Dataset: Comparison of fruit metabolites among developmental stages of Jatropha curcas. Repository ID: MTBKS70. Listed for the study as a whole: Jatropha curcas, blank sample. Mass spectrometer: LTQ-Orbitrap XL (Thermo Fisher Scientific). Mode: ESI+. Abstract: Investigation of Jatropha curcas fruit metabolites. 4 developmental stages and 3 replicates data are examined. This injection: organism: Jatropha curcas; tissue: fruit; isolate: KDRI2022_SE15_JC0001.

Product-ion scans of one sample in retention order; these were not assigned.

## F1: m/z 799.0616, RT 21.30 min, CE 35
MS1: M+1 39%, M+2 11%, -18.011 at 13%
**tall** 337.027
**medium** 319.010 / 338.036
**short** 272.995 / 275.086 / 445.008 / 463.013 / 780.963

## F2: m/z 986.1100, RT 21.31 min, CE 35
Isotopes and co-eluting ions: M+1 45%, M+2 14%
**tall** 798.929
**short** 780.929

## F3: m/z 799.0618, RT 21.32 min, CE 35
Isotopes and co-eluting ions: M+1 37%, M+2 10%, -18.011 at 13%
**tall** 337.040
**medium** 318.995 / 338.075
**short** 272.987 / 275.073 / 445.055 / 463.044 / 780.948

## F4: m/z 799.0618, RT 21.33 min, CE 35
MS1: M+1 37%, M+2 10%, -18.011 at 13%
**tall** 337.029
**medium** 338.084
**short** 273.015 / 319.046 / 445.094 / 463.055 / 780.965

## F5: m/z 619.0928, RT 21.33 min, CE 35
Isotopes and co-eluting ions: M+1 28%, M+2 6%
**tall** 237.085 / 448.984
**medium** 191.130 / 261.034 / 279.035
**short** 209.141 / 213.079 / 233.077 / 297.063 / 430.930 / 600.958

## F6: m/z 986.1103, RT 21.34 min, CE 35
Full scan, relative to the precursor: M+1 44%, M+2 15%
**tall** 798.932
**short** 781.126

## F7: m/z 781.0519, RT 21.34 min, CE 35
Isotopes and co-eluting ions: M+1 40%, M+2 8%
**tall** 337.020
**medium** 319.030 / 445.066
**short** 235.072 / 245.125 / 273.094 / 275.063 / 301.120 / 762.953

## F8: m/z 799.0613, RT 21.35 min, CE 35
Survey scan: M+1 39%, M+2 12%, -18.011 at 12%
**tall** 337.055
**medium** 319.059 / 338.046
**short** 273.152 / 275.066 / 445.099 / 463.021 / 780.996

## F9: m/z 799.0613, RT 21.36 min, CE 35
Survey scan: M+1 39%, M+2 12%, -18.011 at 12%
**tall** 337.032
**medium** 338.050 / 780.876
**short** 272.976 / 275.136 / 318.986 / 463.079

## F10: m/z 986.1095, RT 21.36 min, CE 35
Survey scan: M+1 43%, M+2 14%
**tall** 798.880
**short** 780.974

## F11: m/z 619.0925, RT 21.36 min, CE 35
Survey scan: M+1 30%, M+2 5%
**tall** 237.068 / 449.015
**medium** 191.086 / 261.050 / 278.977
**short** 209.060 / 233.198 / 297.172 / 304.935 / 430.985 / 450.061 / 600.944

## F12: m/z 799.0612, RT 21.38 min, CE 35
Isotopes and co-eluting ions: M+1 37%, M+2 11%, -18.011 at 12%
**tall** 337.024
**medium** 318.986 / 338.067
**short** 245.113 / 273.078 / 275.075 / 462.985 / 780.959

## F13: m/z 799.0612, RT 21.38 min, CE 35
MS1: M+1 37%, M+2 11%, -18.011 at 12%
**tall** 337.016
**medium** 338.050
**short** 245.104 / 272.991 / 275.086 / 319.039 / 445.026 / 463.102 / 780.940

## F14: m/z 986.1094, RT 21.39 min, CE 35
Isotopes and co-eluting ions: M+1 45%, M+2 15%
**tall** 798.895
**short** 780.923

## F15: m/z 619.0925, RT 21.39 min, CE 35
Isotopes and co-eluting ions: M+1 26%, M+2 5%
**tall** 237.088 / 448.988
**medium** 261.006 / 278.977 / 600.847
**short** 191.147 / 233.081 / 297.152 / 304.989 / 431.010 / 450.125 / 466.871

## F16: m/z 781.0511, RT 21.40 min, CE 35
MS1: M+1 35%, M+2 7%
**tall** 337.122
**medium** 319.008 / 445.071
**short** 235.052 / 245.141 / 273.122 / 275.139 / 300.987 / 762.847

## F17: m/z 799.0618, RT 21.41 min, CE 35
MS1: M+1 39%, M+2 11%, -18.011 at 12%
**tall** 337.061
**medium** 319.070 / 338.064 / 781.029
**short** 245.087 / 273.004 / 275.174 / 444.992 / 463.072

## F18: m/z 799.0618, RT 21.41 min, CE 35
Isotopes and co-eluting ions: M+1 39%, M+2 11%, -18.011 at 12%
**tall** 337.067
**medium** 319.042 / 338.001
**short** 273.042 / 275.057 / 463.052 / 781.036

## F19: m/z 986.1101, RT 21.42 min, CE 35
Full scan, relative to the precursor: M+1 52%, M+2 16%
**tall** 798.980
**short** 780.942

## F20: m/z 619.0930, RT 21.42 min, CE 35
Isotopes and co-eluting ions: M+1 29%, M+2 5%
**tall** 449.027
**medium** 237.048 / 261.056 / 278.902
**short** 191.103 / 233.089 / 297.139 / 304.968 / 430.978 / 450.031 / 466.881 / 600.868

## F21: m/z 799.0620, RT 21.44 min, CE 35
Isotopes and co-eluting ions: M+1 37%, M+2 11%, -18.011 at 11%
**tall** 337.056
**medium** 318.992 / 338.012 / 780.891
**short** 245.042 / 273.029 / 275.094 / 463.008

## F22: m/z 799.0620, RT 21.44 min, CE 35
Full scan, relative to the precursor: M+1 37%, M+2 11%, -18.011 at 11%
**tall** 337.035
**medium** 338.068
**short** 235.101 / 273.118 / 275.007 / 319.110 / 463.013 / 780.981

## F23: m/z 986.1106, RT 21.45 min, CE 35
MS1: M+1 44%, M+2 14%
**tall** 798.942
**short** 780.925

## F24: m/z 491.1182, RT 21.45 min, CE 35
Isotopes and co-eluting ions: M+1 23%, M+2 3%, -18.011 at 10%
**tall** 473.054
**medium** 321.144
**short** 147.123

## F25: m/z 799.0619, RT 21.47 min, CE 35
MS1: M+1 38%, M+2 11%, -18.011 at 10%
**tall** 337.048
**medium** 319.035 / 338.105 / 780.967
**short** 273.019 / 463.091 / 782.000

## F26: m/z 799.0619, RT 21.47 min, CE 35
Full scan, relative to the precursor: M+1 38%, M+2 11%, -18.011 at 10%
**tall** 337.063
**medium** 338.076 / 780.996
**short** 273.098 / 275.067 / 319.051 / 463.047

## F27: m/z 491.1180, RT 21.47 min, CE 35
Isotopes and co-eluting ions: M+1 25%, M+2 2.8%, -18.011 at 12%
**tall** 473.093
**medium** 321.146
**short** 147.067 / 327.059 / 474.201

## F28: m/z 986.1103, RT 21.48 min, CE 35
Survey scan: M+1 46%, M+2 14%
**tall** 798.942
**short** 781.000

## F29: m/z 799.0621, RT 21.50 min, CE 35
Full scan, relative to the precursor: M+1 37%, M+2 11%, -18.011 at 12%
**tall** 337.042
**medium** 338.007 / 780.968
**short** 273.022 / 275.054 / 301.002 / 319.038 / 444.997 / 463.040

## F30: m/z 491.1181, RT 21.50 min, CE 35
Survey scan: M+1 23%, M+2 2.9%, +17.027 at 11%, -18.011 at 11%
**tall** 473.084
**medium** 321.146 / 474.233
**short** 147.080 / 326.984

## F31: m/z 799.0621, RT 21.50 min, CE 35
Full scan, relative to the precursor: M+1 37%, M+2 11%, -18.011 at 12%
**tall** 337.071
**medium** 338.066 / 780.888
**short** 273.091 / 275.157 / 319.089 / 463.026 / 781.970

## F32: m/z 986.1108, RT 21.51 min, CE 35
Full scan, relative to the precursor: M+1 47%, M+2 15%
**tall** 798.958
**short** 780.966

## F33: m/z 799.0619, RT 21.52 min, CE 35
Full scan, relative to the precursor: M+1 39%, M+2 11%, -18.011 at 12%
**tall** 337.039
**medium** 338.129 / 780.902
**short** 273.053 / 319.021 / 463.081 / 782.057

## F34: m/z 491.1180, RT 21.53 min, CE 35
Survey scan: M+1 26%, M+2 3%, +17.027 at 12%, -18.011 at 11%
**tall** 473.086
**medium** 321.142 / 474.246
**short** 147.147 / 327.014 / 420.256

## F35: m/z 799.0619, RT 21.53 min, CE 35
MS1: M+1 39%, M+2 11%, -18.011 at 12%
**tall** 337.040
**medium** 319.103 / 338.022 / 780.941
**short** 245.002 / 273.119 / 275.126 / 463.044 / 782.062

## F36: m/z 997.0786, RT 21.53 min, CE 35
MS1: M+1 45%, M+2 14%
**tall** 337.093 / 383.087 / 438.929 / 463.098 / 466.946 / 484.970 / 491.032
**medium** 303.035 / 339.097 / 367.034 / 392.930 / 411.087 / 439.993 / 452.977 / 456.917 / 472.988 / 480.965 / 492.031 / 498.918 / 516.906 / 643.013 / 978.714

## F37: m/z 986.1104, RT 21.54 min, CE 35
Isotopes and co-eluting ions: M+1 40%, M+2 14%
**tall** 799.012

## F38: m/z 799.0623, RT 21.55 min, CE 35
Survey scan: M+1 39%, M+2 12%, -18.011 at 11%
**tall** 337.066
**medium** 319.051 / 338.059 / 780.964
**short** 245.125 / 272.971 / 275.053 / 445.073 / 463.021

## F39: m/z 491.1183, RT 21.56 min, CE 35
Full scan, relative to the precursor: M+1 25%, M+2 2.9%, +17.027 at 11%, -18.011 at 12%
**tall** 473.073 / 474.195
**medium** 321.115 / 420.266
**short** 147.113 / 475.201

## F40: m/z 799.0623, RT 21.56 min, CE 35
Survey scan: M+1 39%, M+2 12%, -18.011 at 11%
**tall** 337.006
**medium** 319.029 / 338.022 / 780.980
**short** 245.029 / 273.021 / 275.056 / 463.098 / 781.937

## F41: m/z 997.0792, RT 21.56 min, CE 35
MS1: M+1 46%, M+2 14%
**tall** 337.065 / 383.094 / 438.961 / 463.045 / 484.983 / 491.060
**medium** 303.054 / 313.090 / 339.085 / 367.087 / 410.934 / 439.982 / 452.937 / 466.994 / 473.025 / 480.950 / 492.053 / 498.941 / 516.931 / 643.024 / 825.299 / 978.880

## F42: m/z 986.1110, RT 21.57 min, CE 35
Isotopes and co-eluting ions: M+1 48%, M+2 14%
**tall** 799.079
**short** 781.035 / 798.471

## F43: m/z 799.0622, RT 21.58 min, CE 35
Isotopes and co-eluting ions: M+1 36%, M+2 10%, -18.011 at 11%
**tall** 337.081
**medium** 780.898
**short** 273.023 / 275.000 / 319.024 / 338.062 / 463.016 / 782.020

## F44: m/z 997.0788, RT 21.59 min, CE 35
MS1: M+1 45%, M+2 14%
**tall** 337.016 / 383.032 / 438.930 / 463.070 / 484.985 / 491.001 / 643.027
**medium** 303.062 / 339.061 / 366.897 / 384.201 / 411.140 / 440.022 / 452.951 / 466.960 / 472.965 / 480.975 / 492.066 / 498.980 / 516.909 / 825.242 / 978.831

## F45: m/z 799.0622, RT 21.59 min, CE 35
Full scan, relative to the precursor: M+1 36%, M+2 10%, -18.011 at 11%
**tall** 337.023
**medium** 319.050 / 338.045
**short** 245.030 / 273.024 / 275.062 / 463.086 / 780.971

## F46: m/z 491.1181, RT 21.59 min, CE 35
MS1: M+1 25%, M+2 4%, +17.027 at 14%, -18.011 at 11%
**tall** 473.071 / 474.224
**medium** 321.140 / 420.275
**short** 147.032 / 475.173

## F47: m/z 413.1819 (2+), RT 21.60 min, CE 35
**tall** 390.285 / 399.281 / 404.296
**medium** 396.225 / 738.212
**short** 249.120 / 381.373 / 644.192 / 678.243 / 739.163

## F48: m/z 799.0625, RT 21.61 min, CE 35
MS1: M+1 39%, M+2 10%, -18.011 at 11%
**tall** 337.031
**medium** 318.984 / 338.116 / 780.963
**short** 273.057 / 275.006 / 300.985 / 445.071 / 463.045

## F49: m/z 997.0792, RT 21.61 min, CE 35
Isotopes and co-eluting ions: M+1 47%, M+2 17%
**tall** 337.053 / 383.007 / 438.955 / 463.021 / 484.895 / 491.028 / 642.987
**medium** 303.058 / 339.067 / 367.035 / 410.946 / 439.953 / 453.012 / 456.892 / 467.003 / 473.012 / 480.889 / 492.139 / 498.947 / 516.920 / 825.239 / 978.917

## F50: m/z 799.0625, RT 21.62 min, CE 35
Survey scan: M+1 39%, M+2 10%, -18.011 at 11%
**tall** 337.023
**medium** 338.086 / 780.996
**short** 273.068 / 275.133 / 319.100 / 463.052

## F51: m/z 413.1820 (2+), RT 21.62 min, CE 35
**tall** 390.399
**medium** 399.380 / 404.199 / 404.894 / 738.187
**short** 249.110 / 381.208 / 381.914 / 391.290 / 396.261 / 739.241

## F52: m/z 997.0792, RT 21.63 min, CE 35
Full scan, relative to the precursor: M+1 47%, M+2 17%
**tall** 383.081 / 438.965 / 491.086
**medium** 303.097 / 313.143 / 337.105 / 339.044 / 367.144 / 411.047 / 440.040 / 453.017 / 463.045 / 466.926 / 473.013 / 481.006 / 484.982 / 492.129 / 498.972 / 516.886 / 643.013 / 978.863 / 980.085

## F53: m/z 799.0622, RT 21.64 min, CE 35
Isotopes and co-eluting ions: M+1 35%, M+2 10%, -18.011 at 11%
**tall** 337.055
**medium** 319.077 / 338.030 / 780.929
**short** 273.027 / 275.069 / 445.014 / 462.993

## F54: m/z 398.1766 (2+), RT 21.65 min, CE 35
**tall** 375.356
**medium** 369.870 / 384.379
**short** 346.825 / 389.347 / 614.177

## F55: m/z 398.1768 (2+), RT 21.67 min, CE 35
**tall** 369.860 / 375.386
**medium** 384.351
**short** 346.913 / 376.255 / 389.295 / 614.191

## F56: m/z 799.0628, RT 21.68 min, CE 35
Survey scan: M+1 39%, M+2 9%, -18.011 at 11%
**tall** 337.034
**medium** 319.089
**short** 245.073 / 272.992 / 275.056 / 338.031 / 463.056 / 781.019

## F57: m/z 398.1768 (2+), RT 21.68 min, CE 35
**tall** 375.374
**medium** 369.657 / 370.348 / 384.338
**short** 346.864 / 376.348 / 389.094 / 614.249

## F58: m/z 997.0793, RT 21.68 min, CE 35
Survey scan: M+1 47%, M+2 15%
**tall** 337.143 / 339.016 / 383.052 / 439.096 / 463.106 / 467.043 / 484.920 / 491.123 / 499.067
**medium** 303.119 / 313.106 / 365.008 / 367.104 / 394.946 / 411.008 / 420.988 / 452.974 / 473.079 / 480.934 / 517.036 / 642.993 / 978.835

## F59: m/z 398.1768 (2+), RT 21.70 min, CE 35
**tall** 375.399
**medium** 369.714 / 370.355 / 384.255
**short** 346.861 / 376.319 / 384.913 / 614.279

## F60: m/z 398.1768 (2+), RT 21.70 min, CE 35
**tall** 375.392
**medium** 369.866 / 384.387
**short** 346.855 / 376.363 / 389.125 / 614.233

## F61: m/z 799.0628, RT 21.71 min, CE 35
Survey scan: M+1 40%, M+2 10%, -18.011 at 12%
**tall** 337.058
**medium** 319.007 / 338.073 / 780.995
**short** 273.192 / 275.054 / 445.123 / 462.985 / 780.253

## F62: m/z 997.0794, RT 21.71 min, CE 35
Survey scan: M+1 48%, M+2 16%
**tall** 336.983 / 383.103 / 438.919 / 463.089 / 491.002
**medium** 303.103 / 313.062 / 329.098 / 339.099 / 367.121 / 411.015 / 441.075 / 453.003 / 456.908 / 467.032 / 473.079 / 480.974 / 485.056 / 498.958 / 517.088 / 643.138 / 978.812

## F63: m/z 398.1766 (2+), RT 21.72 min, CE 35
**tall** 375.455
**medium** 369.870 / 384.377
**short** 346.903 / 389.252 / 614.206
